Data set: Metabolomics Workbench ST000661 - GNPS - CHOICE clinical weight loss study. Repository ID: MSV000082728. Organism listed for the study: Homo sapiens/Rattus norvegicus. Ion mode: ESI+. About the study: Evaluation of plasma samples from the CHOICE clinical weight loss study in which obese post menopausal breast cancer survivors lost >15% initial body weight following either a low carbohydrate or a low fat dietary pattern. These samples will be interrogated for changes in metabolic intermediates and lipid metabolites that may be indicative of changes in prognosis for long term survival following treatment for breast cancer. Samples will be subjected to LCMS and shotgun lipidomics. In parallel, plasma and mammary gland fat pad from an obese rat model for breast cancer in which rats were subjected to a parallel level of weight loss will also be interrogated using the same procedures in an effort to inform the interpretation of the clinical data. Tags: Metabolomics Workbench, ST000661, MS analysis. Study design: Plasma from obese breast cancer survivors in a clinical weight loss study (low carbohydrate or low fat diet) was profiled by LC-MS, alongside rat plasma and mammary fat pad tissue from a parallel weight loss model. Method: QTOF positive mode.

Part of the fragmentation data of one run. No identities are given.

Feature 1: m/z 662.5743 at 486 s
203.179  11%
269.224  26%
287.236  19%
341.306  100%
341.330  7%
361.272  8%
627.531  39%
627.550  13%
627.561  18%
645.524  16%
645.541  10%
645.551  12%
662.569  90%

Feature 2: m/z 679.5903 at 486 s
59.065  95%
59.074  24%
262.252  8%
293.218  4%
380.282  48%
381.300  19%
382.302  14%
603.581  30%
679.595  100%

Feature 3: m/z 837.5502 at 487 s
217.019  5%
643.527  16%
643.583  5%
654.614  59%
778.608  100%

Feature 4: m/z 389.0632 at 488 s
116.969  37%
134.979  5%
195.036  100%
371.054  15%
389.067  5%

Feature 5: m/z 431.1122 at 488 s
116.969  19%
134.980  4%
195.036  76%
237.083  100%
431.110  11%

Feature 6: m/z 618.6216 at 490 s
250.253  35%
252.268  11%
264.269  100%
282.277  9%
588.616  23%
600.598  13%
600.621  7%

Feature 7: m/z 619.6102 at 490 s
251.254  7%
264.269  10%
265.277  3%
601.631  21%
619.615  100%

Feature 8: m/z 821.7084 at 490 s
184.073  2%
608.626  1%
638.637  12%
762.633  29%
821.704  100%

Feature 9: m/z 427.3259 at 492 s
162.943  16%
162.949  5%
232.981  3%
264.267  12%
286.699  3%
418.320  4%
427.328  100%

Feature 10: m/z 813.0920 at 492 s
184.071  65%
264.269  40%
265.268  16%
441.987  42%
632.627  100%

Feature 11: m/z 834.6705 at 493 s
125.001  1%
184.073  14%
264.271  1%
361.270  1%
392.389  1%
518.863  1%
614.623  5%
632.631  6%
693.607  1%
693.632  1%
775.514  1%
794.564  1%
797.693  1%
805.133  5%
815.697  4%
832.033  1%
834.674  100%

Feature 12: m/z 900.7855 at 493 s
86.099  6%
695.630  7%
717.616  21%
829.709  5%
841.606  100%
900.789  96%

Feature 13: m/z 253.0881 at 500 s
59.064  39%
116.969  77%
134.980  7%
195.036  100%
253.090  8%

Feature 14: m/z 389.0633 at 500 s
116.969  38%
134.979  4%
195.036  100%
371.054  18%
389.065  6%

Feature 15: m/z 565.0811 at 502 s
195.036  25%
268.951  4%
310.996  8%
329.008  12%
371.054  100%
565.079  5%

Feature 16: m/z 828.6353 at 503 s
116.969  5%
184.074  100%
195.036  44%
252.272  16%
264.270  24%
264.293  6%
282.280  4%
614.612  9%
616.606  5%
632.629  5%
645.478  21%
768.608  7%
769.469  16%
769.495  7%
794.687  19%

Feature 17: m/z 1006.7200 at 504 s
116.968  3%
134.981  2%
184.071  2%
195.036  26%
264.268  3%
310.310  2%
632.621  2%
632.653  5%
650.661  1%
794.682  15%
810.460  3%
812.610  3%
812.642  3%
812.674  1%
812.695  13%
812.723  1%
851.696  3%
884.768  3%
904.703  1%
946.578  2%
946.639  2%
989.792  2%
1006.728  100%

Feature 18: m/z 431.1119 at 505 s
116.969  17%
195.036  61%
237.083  100%
431.117  9%

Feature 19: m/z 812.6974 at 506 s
184.072  100%
185.075  7%
264.269  23%
282.279  11%
614.618  15%
616.671  12%
618.620  4%
627.528  20%
627.572  5%
632.635  40%
650.642  17%
654.628  4%
671.632  26%
752.603  8%
794.693  90%

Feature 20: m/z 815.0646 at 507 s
184.074  8%
324.906  7%
427.010  68%
445.030  6%
560.981  4%
603.030  100%
621.036  87%
652.661  5%
797.059  64%
815.072  47%

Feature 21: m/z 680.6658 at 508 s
59.065  15%
263.237  1%
264.263  5%
370.352  1%
381.301  4%
383.312  3%
407.309  2%
407.320  1%
435.344  3%
495.261  4%
547.477  3%
575.492  2%
575.511  2%
604.602  6%
662.635  1%
663.423  3%
663.452  4%
680.664  100%

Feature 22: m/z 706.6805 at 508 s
59.064  13%
264.270  2%
629.554  4%
630.604  1%
630.629  5%
689.591  1%
706.680  100%

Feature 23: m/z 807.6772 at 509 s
59.063  3%
59.071  2%
59.075  4%
184.074  50%
185.079  5%
507.376  8%
590.494  7%
747.591  12%
748.496  25%
748.561  12%
772.646  8%
807.679  100%

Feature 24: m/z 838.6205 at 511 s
217.018  13%
644.596  100%
653.557  5%
655.622  8%
761.503  7%
779.612  14%
838.631  83%

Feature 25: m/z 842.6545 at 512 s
116.968  12%
184.074  10%
195.036  67%
195.062  3%
657.584  11%
701.639  5%
782.461  5%
840.008  7%
842.660  100%

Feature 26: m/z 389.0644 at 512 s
116.968  40%
134.978  6%
195.036  100%
371.055  16%
389.065  5%

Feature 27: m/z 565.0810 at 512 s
116.969  7%
195.036  35%
268.951  6%
310.997  7%
329.008  16%
353.040  4%
371.054  100%
565.089  9%

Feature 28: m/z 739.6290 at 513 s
59.061  7%
59.071  6%
235.157  5%
370.351  14%
434.293  12%
739.621  100%

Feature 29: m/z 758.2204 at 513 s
147.065  2%
207.031  1%
221.084  4%
266.997  1%
281.051  18%
295.106  1%
299.062  1%
326.966  2%
341.017  8%
355.070  6%
400.987  1%
415.036  6%
429.087  9%
503.108  14%
758.222  100%

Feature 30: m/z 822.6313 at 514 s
184.075  3%
217.019  9%
628.599  81%
763.626  5%
822.635  100%

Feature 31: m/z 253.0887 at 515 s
59.064  41%
116.969  72%
134.978  6%
195.036  100%
253.089  12%

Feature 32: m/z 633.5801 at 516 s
121.105  3%
263.262  5%
264.254  17%
266.282  15%
267.291  26%
281.266  3%
615.603  6%
615.628  50%
615.647  8%
631.583  2%
633.577  100%

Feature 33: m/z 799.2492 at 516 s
217.018  62%
411.046  100%
587.052  21%
605.074  36%
781.081  12%

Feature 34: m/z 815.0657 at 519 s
184.075  5%
324.904  8%
427.011  54%
445.024  7%
516.920  4%
603.028  100%
621.041  91%
797.056  59%
815.069  39%

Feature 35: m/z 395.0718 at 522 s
98.940  13%
140.986  20%
201.044  100%
219.055  8%

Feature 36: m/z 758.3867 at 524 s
184.072  66%
281.050  44%
341.019  11%
355.063  16%
461.353  11%
463.396  3%
503.106  14%
740.460  10%
758.380  100%

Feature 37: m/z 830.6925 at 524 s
116.969  3%
184.073  15%
195.035  35%
771.523  2%
830.696  100%

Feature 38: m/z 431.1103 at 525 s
116.968  19%
195.036  70%
237.083  100%
431.111  5%

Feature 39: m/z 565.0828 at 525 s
116.970  5%
195.035  27%
268.950  4%
310.993  6%
329.007  15%
371.053  100%
565.082  4%

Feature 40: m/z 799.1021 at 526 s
217.018  66%
411.045  100%
587.052  31%
605.074  39%
781.081  14%
799.099  14%
